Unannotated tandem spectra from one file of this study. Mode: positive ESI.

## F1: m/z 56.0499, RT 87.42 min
* picco 41.026: 31
* picco 56.050: 100

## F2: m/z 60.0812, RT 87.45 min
* picco 43.017: 11
* picco 44.050: 100
* picco 45.059: 31

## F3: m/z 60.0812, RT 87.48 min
* picco 42.034: 100
* picco 44.050: 55
* picco 45.022: 10
* picco 45.058: 56
* picco 60.079: 31

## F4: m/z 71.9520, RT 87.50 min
* picco 42.034: 28
* picco 44.050: 100
* picco 55.936: 12
* picco 55.957: 11
* picco 56.050: 22
* picco 70.066: 9
* picco 71.952: 40

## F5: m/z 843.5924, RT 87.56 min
* picco 60.081: 6
* picco 86.095: 7
* picco 104.105: 10
* picco 119.083: 5
* picco 182.184: 4
* picco 184.073: 100
* picco 185.077: 8
* picco 252.268: 4
* picco 264.266: 17
* picco 282.270: 4
* picco 502.495: 15
* picco 520.510: 8
* picco 541.266: 5
* picco 755.501: 6
* picco 797.487: 30
* picco 798.484: 11
* picco 807.559: 4
* picco 809.586: 10
* picco 825.584: 8
* picco 843.593: 43

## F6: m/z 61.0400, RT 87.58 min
* picco 44.013: 100
* picco 44.049: 40

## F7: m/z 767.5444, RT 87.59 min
* picco 131.084: 14
* picco 175.148: 7
* picco 184.073: 97
* picco 185.075: 13
* picco 189.156: 9
* picco 201.147: 24
* picco 203.104: 10
* picco 239.168: 4
* picco 243.206: 12
* picco 267.209: 12
* picco 268.209: 35
* picco 311.313: 6
* picco 328.255: 14
* picco 341.304: 23
* picco 342.309: 23
* picco 391.276: 9
* picco 444.199: 6
* picco 460.383: 5
* picco 465.323: 6
* picco 501.275: 6
* picco 510.218: 4
* picco 591.475: 6
* picco 625.509: 19
* picco 626.526: 100
* picco 627.517: 22
* picco 627.619: 4
* picco 640.458: 11
* picco 699.545: 26
* picco 731.526: 8

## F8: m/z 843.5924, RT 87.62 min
* picco 86.095: 17
* picco 184.072: 100
* picco 264.266: 24
* picco 326.002: 4
* picco 399.908: 5
* picco 501.475: 4
* picco 502.490: 4
* picco 542.782: 5
* picco 723.526: 6
* picco 754.491: 4
* picco 784.478: 6
* picco 797.484: 22
* picco 807.480: 6
* picco 809.595: 8
* picco 810.592: 5
* picco 825.577: 16
* picco 843.588: 28

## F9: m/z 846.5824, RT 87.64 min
* picco 86.098: 27
* picco 184.074: 71
* picco 185.126: 4
* picco 242.222: 16
* picco 254.277: 5
* picco 264.269: 9
* picco 265.265: 10
* picco 266.050: 6
* picco 282.284: 7
* picco 324.997: 5
* picco 341.295: 10
* picco 463.136: 13
* picco 476.300: 5
* picco 513.720: 5
* picco 516.542: 5
* picco 617.501: 5
* picco 637.343: 6
* picco 641.459: 10
* picco 648.153: 10
* picco 663.495: 44
* picco 664.452: 4
* picco 664.518: 7
* picco 673.333: 8
* picco 739.459: 7
* picco 751.492: 7
* picco 770.420: 6
* picco 778.404: 5
* picco 787.482: 100
* picco 792.585: 5
* picco 793.488: 6
* picco 815.012: 11
* picco 825.453: 9

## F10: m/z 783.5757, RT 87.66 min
* picco 184.072: 100
* picco 185.077: 7
* picco 765.556: 13
* picco 766.572: 55

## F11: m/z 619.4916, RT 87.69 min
* picco 127.077: 2
* picco 159.114: 2
* picco 165.124: 7
* picco 205.155: 2
* picco 216.064: 1
* picco 217.072: 2
* picco 266.881: 2
* picco 278.987: 6
* picco 297.241: 1
* picco 320.211: 3
* picco 321.215: 1
* picco 321.251: 1
* picco 339.153: 13
* picco 339.252: 18
* picco 341.153: 1
* picco 351.061: 2
* picco 361.262: 1
* picco 365.315: 2
* picco 485.197: 5
* picco 502.301: 3
* picco 548.290: 1
* picco 553.093: 8
* picco 563.268: 1
* picco 583.485: 1
* picco 601.451: 2
* picco 619.489: 100

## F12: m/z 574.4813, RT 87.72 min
* picco 84.087: 24
* picco 85.063: 24
* picco 108.091: 39
* picco 121.065: 76
* picco 121.097: 20
* picco 135.115: 62
* picco 145.999: 30
* picco 158.965: 25
* picco 166.062: 17
* picco 173.131: 22
* picco 179.141: 30
* picco 184.070: 38
* picco 187.149: 41
* picco 201.166: 29
* picco 209.149: 37
* picco 227.178: 33
* picco 256.184: 18
* picco 271.206: 56
* picco 295.228: 28
* picco 300.272: 64
* picco 305.242: 35
* picco 333.272: 20
* picco 406.310: 17
* picco 430.380: 31
* picco 445.326: 44
* picco 451.411: 29
* picco 473.357: 19
* picco 500.408: 28
* picco 513.364: 26
* picco 521.417: 18
* picco 531.378: 100
* picco 532.230: 23
* picco 532.375: 41
* picco 538.381: 20
* picco 539.435: 33
* picco 557.451: 68

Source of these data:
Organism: Homo sapiens
MS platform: 6545 Q-TOF LC/MS
Study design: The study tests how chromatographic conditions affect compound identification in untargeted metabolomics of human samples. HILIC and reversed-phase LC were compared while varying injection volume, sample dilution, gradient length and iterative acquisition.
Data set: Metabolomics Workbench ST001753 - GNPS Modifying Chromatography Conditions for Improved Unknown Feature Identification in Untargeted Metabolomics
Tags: GNPS
